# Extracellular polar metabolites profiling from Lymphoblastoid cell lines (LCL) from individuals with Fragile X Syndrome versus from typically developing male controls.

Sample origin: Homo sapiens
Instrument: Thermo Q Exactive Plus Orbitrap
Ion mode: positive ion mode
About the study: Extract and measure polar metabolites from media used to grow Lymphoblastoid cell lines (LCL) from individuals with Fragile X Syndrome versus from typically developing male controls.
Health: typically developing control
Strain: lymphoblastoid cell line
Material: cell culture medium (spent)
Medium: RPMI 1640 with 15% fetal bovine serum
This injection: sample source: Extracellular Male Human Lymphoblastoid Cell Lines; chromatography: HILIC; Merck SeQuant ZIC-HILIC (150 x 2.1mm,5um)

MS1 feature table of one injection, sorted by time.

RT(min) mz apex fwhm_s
6.63 305.120 6.1e4 9
6.63 118.045 4.4e4 10
6.63 147.076 3.9e4 10
6.65 97.084 1.7e5 146
6.65 150.112 5.9e4 22
6.65 213.094 5.4e4 32
6.67 616.175 1.5e5 23
6.67 311.051 8.9e4 6
6.67 186.087 5.0e4 17
6.67 147.047 4.8e4 7
6.72 145.097 1.9e5 13
6.72 155.081 1.6e5 14
6.72 200.184 1.1e5 6
6.72 417.376 7.8e4 46
6.72 289.069 7.7e4 6
6.75 116.052 1.7e5 17
6.75 182.092 1.1e5 23
6.75 198.017 1.1e5 10
6.75 166.046 6.8e4 42
6.77 160.034 4.6e5 17
6.77 146.117 1.8e5 11
6.77 145.133 1.1e5 46
6.77 111.020 8.9e4 50
6.77 160.983 7.8e4 55
6.77 297.079 7.5e4 9
6.79 138.052 4.2e5 14
6.79 337.178 3.3e5 19
6.79 152.082 2.1e5 16
6.79 309.035 1.7e5 13
6.79 575.129 1.4e5 16
6.79 169.017 1.2e5 16
6.79 82.014 1.1e5 73
6.79 114.128 8.3e4 55
6.82 116.110 4.3e5 16
6.82 116.059 4.2e5 10
6.82 368.166 3.7e5 10
6.82 166.097 1.2e5 10
6.82 172.169 8.3e4 17
6.82 139.087 7.4e4 88
6.84 98.060 2.5e5 16
6.84 434.176 2.2e5 10
6.84 375.045 2.0e5 16
6.84 445.164 1.9e5 19
6.84 456.158 1.5e5 14
6.84 185.103 1.4e5 14
6.84 390.147 1.2e5 11
6.84 76.076 7.0e4 43
6.84 289.048 6.9e4 9
6.86 327.158 1.8e5 19
6.86 287.053 1.7e5 13
6.86 220.093 1.5e5 19
6.86 190.126 1.1e5 19
6.86 215.139 1.0e5 24
6.86 89.071 8.9e4 20
6.86 231.133 8.5e4 16
6.86 223.049 8.0e4 27
6.89 211.105 3.0e5 11
6.89 171.089 2.6e5 17
6.89 192.074 1.7e5 22
6.89 403.425 1.5e5 13
6.89 108.081 1.5e5 13
6.89 140.126 1.3e5 116
6.89 96.068 1.3e5 17
6.89 353.064 1.3e5 14
6.89 204.063 1.3e5 10
6.89 185.165 1.2e5 32
6.89 531.350 1.1e5 47
6.89 254.043 1.1e5 14
6.89 146.092 1.1e5 22
6.89 137.082 9.9e4 19
6.89 155.118 8.7e4 101
6.89 151.086 8.5e4 33
6.89 223.107 5.8e4 17
6.91 116.084 4.0e5 7
6.91 320.053 1.2e5 11
6.91 302.159 1.2e5 13
6.91 213.094 7.5e4 17
6.94 126.103 3.8e5 16
6.94 109.076 2.8e5 22
6.94 126.091 2.0e5 17
6.94 185.128 1.2e5 17
6.94 188.107 1.2e5 6
6.94 124.112 1.2e5 89
6.94 117.960 1.2e5 16
6.94 103.055 9.0e4 9
6.94 133.061 8.8e4 10
6.94 164.070 8.7e4 11
6.94 198.017 8.5e4 24
6.94 109.065 7.0e4 7
6.96 118.065 4.6e5 20
6.96 273.108 3.0e5 19
6.96 428.275 1.2e5 32
6.96 137.060 1.2e5 19
6.96 126.128 9.6e4 65
6.96 227.048 8.8e4 10
6.96 286.103 8.6e4 13
6.98 121.065 2.2e5 20
6.98 236.073 1.7e5 29
6.98 183.078 1.5e5 39
6.98 164.092 1.2e5 16
6.98 152.071 1.1e5 32
6.98 252.048 1.0e5 26
6.98 141.066 9.7e4 24
6.98 133.133 5.5e4 9
7.01 143.081 4.4e5 33
7.01 117.068 3.8e5 7
7.01 277.089 3.4e5 16
7.01 157.133 3.0e5 105
7.01 124.041 1.7e5 73
7.01 242.158 1.3e5 11
7.01 184.085 1.1e5 16
7.01 307.064 1.1e5 16
7.01 129.055 6.2e4 10
7.01 113.111 5.4e4 16
7.03 153.041 1.1e5 13
7.03 160.152 7.6e4 30
7.03 306.191 7.4e4 14
7.03 114.128 7.0e4 52
7.03 173.165 7.0e4 49
7.03 519.370 6.7e4 26
7.03 169.134 6.2e4 49
7.03 182.092 5.4e4 6
7.03 147.055 3.8e4 10
7.06 164.067 3.9e5 91
7.06 708.510 1.0e5 33
7.06 141.051 8.1e4 20
7.06 193.095 6.5e4 7
7.06 164.107 5.6e4 32
7.06 257.128 5.1e4 10
7.06 225.098 5.1e4 17
7.06 285.082 4.6e4 9
7.06 170.129 4.2e4 9
7.06 132.077 3.9e4 12
7.08 134.081 2.5e5 24
7.08 89.108 8.7e4 17
7.08 194.045 6.5e4 9
7.08 107.049 5.6e4 17
7.08 89.060 5.5e4 46
7.08 173.056 4.7e4 12
7.08 220.133 4.4e4 29
7.08 255.134 4.4e4 9
7.08 144.927 4.3e4 12
7.10 128.954 2.5e5 12
7.10 116.126 2.2e5 108
7.10 101.108 2.1e5 119
7.10 161.092 1.6e5 14
7.10 160.108 1.4e5 13
7.10 199.015 1.4e5 86
7.10 141.983 9.5e4 23
7.10 168.064 6.7e4 7
7.10 624.170 6.4e4 7
7.10 279.101 5.2e4 9
7.10 138.103 5.1e4 12
7.10 200.012 4.8e4 13
7.10 81.058 4.4e4 9
7.10 130.065 3.5e4 12
7.13 244.097 3.1e5 26
7.13 244.079 3.0e5 13
7.13 165.051 2.2e5 17
7.13 233.063 1.3e5 10
7.13 181.008 1.2e5 12
7.13 260.072 8.9e4 29
7.13 261.121 7.3e4 14
7.13 160.984 6.5e4 16
7.13 251.075 6.0e4 10
7.13 339.264 5.0e4 27
7.13 181.014 4.9e4 14
7.13 116.962 4.8e4 12
7.13 134.071 4.1e4 12
7.15 413.083 2.0e5 17
7.15 162.104 1.8e5 19
7.15 177.051 1.1e5 14
7.15 412.086 8.2e4 17
7.15 366.115 7.5e4 11
7.15 127.123 7.3e4 49
7.15 113.112 6.4e4 17
7.15 72.045 5.4e4 43
7.15 163.098 5.3e4 40
7.15 165.139 5.1e4 30
7.15 206.102 4.1e4 12
7.15 290.159 3.8e4 13
7.18 116.107 3.9e5 27
7.18 390.105 1.3e5 16
7.18 126.066 7.9e4 62
7.18 281.030 7.4e4 16
7.18 190.050 7.4e4 20
7.18 170.117 6.8e4 47
7.18 272.258 6.5e4 50
7.18 101.116 4.0e4 17
7.18 154.123 4.0e4 12
7.18 158.129 3.8e4 14
7.18 184.045 3.8e4 7
7.20 344.133 3.0e5 14
7.20 154.086 1.3e5 29
7.20 180.102 1.2e5 36
7.20 138.055 1.1e5 60
7.20 198.112 1.1e5 23
7.20 166.046 9.3e4 32
7.20 136.048 8.8e4 10
7.20 162.091 8.4e4 13
7.20 136.087 8.1e4 33
7.20 167.081 7.6e4 55
7.20 178.107 6.5e4 39
7.20 136.112 5.8e4 34
7.20 124.024 5.6e4 13
7.20 186.008 5.1e4 13
7.20 198.124 5.1e4 20
7.20 109.101 4.9e4 14
7.20 88.095 4.9e4 46
7.20 149.082 4.6e4 45
7.20 183.149 4.5e4 33
7.20 179.093 4.3e4 13
7.20 185.092 4.0e4 12
7.20 127.099 3.7e4 23
7.22 102.092 3.0e5 27
7.22 148.042 2.6e5 10
7.22 103.039 1.1e5 13
7.22 161.165 1.1e5 33
7.22 224.112 9.3e4 34
7.22 210.196 7.9e4 37
7.22 277.199 7.7e4 37
7.22 71.050 7.1e4 32
7.22 349.052 6.3e4 9
7.22 192.102 4.4e4 11
7.22 350.217 3.9e4 13
7.22 140.037 3.1e4 14
7.25 202.082 4.6e5 13
7.25 163.109 2.9e5 13
7.25 145.049 2.8e5 9
7.25 416.373 2.4e5 24
7.25 284.196 2.3e5 22
7.25 392.192 2.3e5 11
7.25 267.173 1.6e5 29
7.25 124.042 1.2e5 16
7.25 126.895 1.1e5 23
7.25 249.108 1.1e5 13
7.25 275.095 7.7e4 11
7.25 233.149 7.2e4 10
7.25 198.087 6.7e4 45
7.25 222.097 6.5e4 27
7.25 163.060 6.2e4 16
7.25 138.091 5.8e4 43
7.25 307.026 4.8e4 13
7.25 150.091 4.5e4 40
7.27 85.029 3.6e5 17
7.27 314.084 1.4e5 13
7.27 124.897 1.1e5 23
7.27 378.248 1.0e5 9
7.27 226.128 8.8e4 9
7.27 332.145 8.1e4 22
7.27 416.181 8.0e4 14
7.27 176.953 7.8e4 9
7.27 91.123 6.4e4 20
7.27 192.086 5.5e4 10
7.27 89.073 4.9e4 20
7.27 116.120 4.1e4 16
7.27 229.093 3.8e4 10
7.30 127.039 2.2e5 17
7.30 337.160 2.1e5 11
7.30 174.957 2.0e5 17
7.30 215.983 1.4e5 16
7.30 290.102 8.8e4 20
7.30 112.051 8.2e4 62
7.30 111.020 6.8e4 42
7.30 226.071 6.3e4 10
7.30 241.118 6.3e4 10
7.30 651.144 6.0e4 10
7.30 407.075 6.0e4 11
7.30 219.071 5.5e4 10
7.30 260.091 5.5e4 11
7.30 81.070 5.4e4 50
7.30 211.144 5.4e4 11
7.30 75.094 5.1e4 46
7.30 175.098 5.1e4 19
7.30 216.123 4.4e4 27
7.32 116.107 4.7e5 214
7.32 197.089 3.9e5 11
7.32 238.071 1.4e5 14
7.32 190.119 8.9e4 11
7.32 239.016 8.3e4 13
7.32 261.988 7.9e4 13
7.32 246.112 7.3e4 37
7.32 197.128 7.2e4 53
7.32 168.065 7.1e4 24
7.32 226.107 6.6e4 29
7.32 173.092 5.6e4 23
7.32 368.425 4.8e4 16
7.32 109.029 4.7e4 19
7.32 167.118 4.7e4 34
7.32 173.047 4.4e4 16
7.32 136.062 4.4e4 30
7.32 342.319 3.7e4 14
7.32 165.102 3.5e4 24
7.34 242.066 2.4e5 10
7.34 131.118 1.8e5 141
7.34 97.029 1.3e5 17
7.34 280.043 1.3e5 11
7.34 99.044 7.5e4 27
7.34 198.097 6.4e4 7
7.34 200.201 4.5e4 26
7.34 282.040 4.2e4 13
7.34 237.196 4.1e4 30
7.37 156.102 1.5e5 17
7.37 129.066 1.4e5 16
7.37 169.036 1.3e5 11
7.37 188.035 1.2e5 11
7.37 385.149 8.7e4 10
7.37 176.105 7.8e4 10
7.37 330.102 5.8e4 7
7.37 170.100 5.6e4 10
7.37 140.034 4.9e4 9
7.37 269.211 4.0e4 32
7.39 149.027 3.7e5 11
7.39 386.146 3.3e5 10
7.39 147.022 2.1e5 14
7.39 226.082 2.1e5 14
7.39 279.118 1.4e5 10
7.39 74.024 1.0e5 11
7.39 75.027 8.2e4 4
7.39 196.064 5.3e4 23
7.39 384.149 4.6e4 9
7.39 429.207 4.3e4 9
7.39 181.033 3.8e4 7
7.39 210.079 3.5e4 11
7.41 84.081 3.7e5 17
7.41 160.060 8.8e4 9
7.41 192.065 4.3e4 13
7.41 232.092 3.2e4 9
7.44 416.193 2.3e5 10
7.44 127.050 1.5e5 13
7.44 247.057 1.1e5 10
7.44 193.064 4.8e4 9
7.44 113.104 3.6e4 16
7.46 205.061 1.0e5 23
7.46 419.138 9.8e4 11
7.46 184.030 8.1e4 26
7.46 86.084 4.9e4 40
7.46 198.124 4.3e4 20
7.49 191.057 2.0e5 17
7.49 256.092 1.1e5 14
7.51 159.051 6.5e4 14
7.51 143.004 5.6e4 26
7.51 605.062 4.4e4 10
7.51 685.203 4.3e4 12
7.51 712.066 3.8e4 12
7.53 276.144 1.3e5 13
7.53 146.060 6.3e4 26
7.53 188.092 4.5e4 17
7.53 190.050 3.7e4 12
7.56 497.059 2.7e5 13
7.56 194.099 6.5e4 6
7.56 192.087 4.9e4 14
7.56 173.056 4.9e4 10
7.56 607.059 4.3e4 9
7.56 721.053 3.8e4 7
7.58 711.069 4.4e5 13
7.58 340.047 4.1e5 13
7.58 444.056 3.7e5 13
7.58 499.056 3.7e5 13
7.58 448.050 3.0e5 12
7.58 336.053 2.7e5 12
7.58 717.060 2.3e5 13
7.58 285.047 2.3e5 13
7.58 183.086 2.2e5 13
7.58 179.040 2.2e5 13
7.58 393.050 1.9e5 13
7.58 442.059 1.7e5 13
7.58 283.049 1.6e5 14
7.58 287.044 1.4e5 13
7.58 147.065 1.3e5 14
7.58 450.047 1.2e5 13
7.58 719.057 1.1e5 13
7.58 287.059 9.6e4 13
7.58 87.044 9.5e4 30
7.58 395.047 9.4e4 12
7.58 181.037 8.4e4 14
7.58 389.056 7.4e4 12
7.58 147.076 6.6e4 24
7.58 190.082 5.7e4 9
7.58 552.059 5.5e4 9
7.58 289.041 5.3e4 12
7.58 110.097 4.4e4 26
7.58 505.047 3.9e4 6
7.58 113.060 3.6e4 9
7.58 658.065 3.5e4 7
7.58 113.046 3.4e4 19
7.61 446.053 4.4e5 13
7.61 715.063 3.9e5 13
7.61 501.053 2.9e5 13
7.61 262.128 2.5e5 12
7.61 709.072 2.4e5 13
7.61 177.043 2.2e5 13
7.61 391.053 1.7e5 13
7.61 342.044 1.7e5 14
7.61 503.050 1.6e5 12
7.61 264.107 1.3e5 14
7.61 111.044 1.3e5 17
7.61 212.087 1.1e5 12
7.61 418.208 1.0e5 14
7.61 495.062 1.0e5 13
